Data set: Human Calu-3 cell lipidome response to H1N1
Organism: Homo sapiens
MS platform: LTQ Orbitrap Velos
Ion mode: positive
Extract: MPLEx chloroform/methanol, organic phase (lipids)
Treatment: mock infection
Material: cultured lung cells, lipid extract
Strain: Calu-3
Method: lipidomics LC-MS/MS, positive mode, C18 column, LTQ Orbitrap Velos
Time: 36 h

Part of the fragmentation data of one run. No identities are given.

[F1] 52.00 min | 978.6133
300.0292;14.8
325.1641;20.5
348.6926;21.0
412.9056;14.6
443.5254;20.5
512.7835;21.0
514.1957;17.7
574.5109;25.1
579.4199;18.3
609.2930;23.0
624.8582;65.3
642.5610;19.5
696.4597;63.0
714.7330;29.6
721.8951;27.2
776.6307;22.4
784.6864;25.4
785.8563;15.6
802.6073;28.2
816.8660;17.3
822.6650;14.6
859.2836;17.8
920.0219;20.9
933.0356;27.1
933.7773;43.5
939.5529;16.1
960.8392;100.0
962.2169;26.8

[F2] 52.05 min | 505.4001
281.0376;100.0
283.1475;50.2
446.7584;29.4

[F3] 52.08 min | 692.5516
183.9972;100.0
185.0348;22.8
186.0881;3.1
252.0558;2.3
391.2919;3.4
451.1611;3.3
480.3615;3.9
482.5152;2.8
570.4197;2.0
636.3583;2.1
649.5236;6.5
674.5784;2.2
677.1415;2.4
682.6256;2.4
692.5443;51.1

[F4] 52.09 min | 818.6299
184.0279;100.0
255.2753;2.2
311.9075;3.5
478.5529;2.1
516.0293;2.3
633.6841;6.8
673.0233;3.8
677.7909;2.2
720.7335;9.1
759.6548;11.1
800.8265;5.0

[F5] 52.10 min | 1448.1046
690.5948;74.1
704.5964;11.6
716.5960;2.5
758.6261;100.0
772.6092;13.9
873.6863;4.5
941.7972;8.3
1389.1289;4.4

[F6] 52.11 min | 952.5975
411.2294;28.5
459.3704;79.3
554.6245;39.6
567.3884;29.2
601.4189;36.8
638.4998;37.9
651.4768;28.7
670.3521;39.0
692.6827;100.0
728.5161;34.5
737.6290;59.0
751.7212;48.0
758.7156;26.5
767.5703;99.5
806.8848;25.4
825.5173;24.8
827.5659;59.6
832.6234;47.5
845.8398;26.6
856.4832;46.8
865.8562;42.6
875.8207;52.2
893.7345;65.8
894.6813;57.8
908.0730;43.5
908.9036;25.3
920.6709;26.8
934.6926;23.2

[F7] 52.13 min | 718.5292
184.1287;100.0
185.0894;17.8
247.2307;11.1
265.2951;18.0
377.3481;13.7
378.2101;3.3
379.2632;4.5
396.3731;13.6
399.4028;7.0
435.2302;12.4
453.7691;4.2
482.4751;3.4
505.5212;11.8
521.3962;4.1
534.6780;10.6
572.3700;5.7
594.0449;5.0
673.5504;7.0
675.6409;5.8
682.2651;3.0
699.6060;15.3
701.6849;11.4
709.3145;5.0

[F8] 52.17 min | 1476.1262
690.6295;63.5
691.6298;70.7
692.6160;14.0
704.6442;8.3
705.6371;11.0
706.7002;2.1
716.6463;7.0
717.6356;8.3
718.7067;2.6
758.7119;5.3
759.6810;5.8
784.6907;77.6
785.6564;100.0
786.6476;21.8
798.6726;11.5
799.6719;15.3
800.7921;3.3
873.6393;3.5
874.6665;4.3
967.6748;6.1
968.7573;9.2
969.8666;3.1
1416.1383;7.5
1417.1531;4.1

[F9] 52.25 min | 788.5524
120.9661;6.2
164.0082;19.2
184.0730;100.0
185.0766;21.5
186.0773;17.7
187.0811;4.2
625.5168;6.8
647.4999;38.8
729.4790;2.1
745.4765;12.7

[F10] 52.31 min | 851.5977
208.7610;6.4
248.9620;13.7
260.1157;19.4
304.0877;7.4
389.1016;9.5
525.4427;24.0
548.2913;13.0
550.5626;9.3
568.4255;11.6
569.2904;8.6
570.2768;7.5
591.7926;14.6
603.6262;7.3
666.7179;58.0
667.7987;39.6
668.8711;35.3
679.6786;16.5
712.5392;23.6
729.5057;33.5
752.4714;12.4
753.6194;60.5
764.6200;48.8
769.7897;18.9
792.5787;100.0
809.2350;6.2
833.5043;38.0
842.7386;20.5
845.8036;14.2

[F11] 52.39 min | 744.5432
183.9845;85.0
185.0853;10.5
601.6601;9.7
602.6658;33.0
603.5585;100.0
645.6758;2.2
684.6016;4.7
685.5020;5.1
701.5385;2.9

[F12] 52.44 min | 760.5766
184.0365;100.0
185.0409;25.6
186.0549;11.8

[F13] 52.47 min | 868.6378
183.9406;100.0
262.0751;5.6
267.0643;4.9
305.0720;6.1
307.9584;3.3
478.3988;3.9
490.4940;13.1
502.4388;11.5
504.3901;7.9
505.3361;6.3
552.3359;3.4
556.4303;9.2
563.6406;3.9
586.3983;10.9
593.6871;5.0
600.5322;4.0
601.5864;7.6
721.6674;4.0
726.4325;3.6
751.7007;3.4
781.6603;6.6
786.6429;4.4
808.7090;28.0
809.6997;13.8
810.6938;8.7
825.7102;7.1
836.3615;4.1
850.7947;11.2

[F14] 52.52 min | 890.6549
306.0989;2.1
548.7078;24.1
566.6376;9.2
608.3781;2.4
649.3560;2.3
705.7345;13.0
707.6598;8.7
710.8704;2.1
728.7162;4.4
744.5334;2.1
759.8019;3.5
792.8468;2.0
803.6619;4.0
808.7234;8.8
831.5415;32.5
835.6504;13.5
854.7751;2.9
872.7595;100.0
890.6456;24.0

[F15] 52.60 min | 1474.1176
690.6368;68.8
692.7700;2.9
704.6403;9.9
716.6565;40.1
730.6385;4.3
732.6460;4.2
742.7214;3.3
758.6159;36.4
772.6847;7.0
784.6830;100.0
798.6888;12.9
873.7747;4.2
941.7179;3.2
967.7828;9.1
1415.1927;8.9

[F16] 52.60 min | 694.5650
124.9997;5.8
184.0730;100.0
185.0766;27.4
186.0773;12.8

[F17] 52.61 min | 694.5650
184.0067;100.0
185.0354;50.0
185.9941;7.6
311.2782;3.2
346.3387;3.6
373.2260;6.2
374.1794;4.4
413.4402;2.1
415.3447;2.7
429.4265;3.8
508.5064;2.4
523.4440;2.5
572.1080;3.4
630.6200;5.1
651.1276;16.9
664.5155;2.1

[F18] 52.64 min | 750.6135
91.0542;2.1
95.0861;2.1
124.9995;2.8
184.0730;100.0
185.0766;26.6
186.0775;28.0
187.0810;5.5
364.2618;2.4
385.2737;4.9
386.2771;10.1
387.2804;7.8
652.4799;4.6

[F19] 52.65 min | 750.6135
184.0793;100.0
185.1265;20.4
186.0752;48.1
191.1969;8.5
267.8705;5.0
364.2660;10.2
365.4441;7.4
462.3911;4.7
470.7699;10.7
488.1216;6.1
491.9144;5.0
497.3373;9.7
526.5774;7.5
626.6232;8.5
652.7212;12.5
653.4437;30.5
690.5460;6.0
691.3718;4.3
705.5283;6.5
731.6407;9.7
732.7102;12.4

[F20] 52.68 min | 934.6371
243.0871;18.3
284.3444;12.0
290.8903;30.0
311.2881;21.1
313.2742;33.2
358.3088;11.7
426.0037;26.7
459.3517;11.3
462.5158;11.3
592.6151;11.9
674.6670;12.1
678.7039;16.9
713.0121;21.5
730.0864;17.5
760.8126;13.6
770.6417;28.1
806.8151;19.8
811.8230;20.5
812.5781;23.8
847.0483;12.4
870.9858;21.8
873.6794;15.5
875.6973;100.0
878.6417;26.6
902.2365;11.8
916.8524;49.1
917.9237;13.9
918.7271;11.3

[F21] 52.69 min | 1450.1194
690.6029;17.2
691.6415;18.0
692.6173;100.0
704.6266;5.0
706.6137;10.8
716.6374;7.5
717.5905;6.5
732.6978;4.9
733.6573;6.6
746.6666;4.1
758.6172;88.1
759.5725;23.5
760.7024;5.8
772.6578;19.8
773.7062;3.9
875.8086;2.3
929.7957;2.0
941.6769;11.8
942.6293;2.4
1390.0907;2.2
1391.1389;7.1

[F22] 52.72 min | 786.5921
183.9976;100.0
184.9807;29.0
186.0286;10.6
504.4256;2.0

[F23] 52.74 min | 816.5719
184.0874;100.0
506.5563;4.7
550.4420;28.0
718.5455;5.3
754.1819;2.4
756.9456;3.0
757.6458;14.4
798.5325;4.2

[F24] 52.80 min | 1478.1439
692.6484;100.0
693.6630;94.4
694.6497;16.7
706.5981;13.1
707.6224;12.1
708.7419;2.2
717.6319;2.1
719.7623;2.0
720.7712;2.3
732.7058;9.4
746.7037;11.7
758.6410;3.4
759.6649;2.7
760.7018;4.5
784.6525;66.8
785.6749;87.0
786.6680;25.5
798.7367;15.8
799.6979;16.6
800.7040;4.4
875.8112;3.5
876.7693;2.8
967.7299;8.1
968.7097;12.5
969.8065;4.7
1418.1355;9.1
1419.2910;6.4

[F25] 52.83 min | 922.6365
328.1908;24.3
337.1244;24.7
363.2919;14.5
534.5669;24.5
549.4391;52.4
622.3798;14.2
630.5408;20.1
636.7188;21.0
662.3138;25.0
686.6427;17.5
703.5515;15.6
728.7610;29.5
737.4088;21.3
748.5424;28.0
755.5635;14.3
768.5415;28.7
780.7560;25.2
822.6515;44.7
824.4576;41.3
835.4629;43.5
842.7507;23.8
862.9031;17.5
864.0376;70.7
864.8859;36.6
890.3942;19.5
903.7340;15.2
904.7440;100.0
905.6056;19.3

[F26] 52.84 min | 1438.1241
690.6473;6.3
691.6785;8.8
692.6189;100.0
693.4556;5.1
706.6086;13.1
746.5957;77.3
747.6471;8.6
748.7242;2.8
760.6567;16.1
875.7227;3.9
929.6198;14.6
1379.1423;4.0

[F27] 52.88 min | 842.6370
184.1051;100.0
185.1152;3.5
305.9281;7.9
462.4208;15.6
539.4430;10.6
544.4427;6.9
556.2743;11.2
576.4034;14.8
588.3964;10.2
602.4232;18.6
613.4556;3.4
656.4165;51.5
657.8044;93.1
659.6635;21.1
688.6571;7.9
695.8564;16.0
743.7969;19.5
744.8174;9.4
755.6244;6.6
758.7037;10.4
782.6477;30.2
783.7549;43.1
799.5875;12.9
824.7750;31.9

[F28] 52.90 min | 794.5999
184.0093;97.8
185.0308;26.4
186.0348;10.1
611.5885;20.7
614.6588;2.9
653.5959;6.9
696.5535;3.0
735.5646;100.0
736.3234;2.5

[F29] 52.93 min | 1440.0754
692.6013;66.7
693.6255;100.0
694.7271;59.2
695.7426;8.2
706.5774;10.6
707.7167;5.4
708.8673;7.7
746.6358;40.8
747.7295;72.7
748.6250;63.8
749.6694;10.5
760.7061;6.7
761.6842;11.8
762.7555;14.0
778.5858;2.0
875.7273;3.7
876.6923;2.5
877.6466;6.5
929.7161;4.5
931.3889;21.8
932.6725;7.2
1096.4154;2.2
1381.3005;13.4
1382.3159;3.6
1397.0898;2.2

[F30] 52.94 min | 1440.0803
692.5874;97.7
693.6074;100.0
694.6138;33.3
706.6362;6.4
707.6305;8.7
708.6861;2.4
746.6101;50.9
747.6495;83.9
748.6344;29.5
749.3120;3.5
760.6698;10.0
761.6218;14.8
762.7283;5.6
832.6176;2.4
875.7292;2.8
876.7188;3.9
929.7882;8.5
930.6960;10.6
931.7710;4.7
1380.2601;5.2
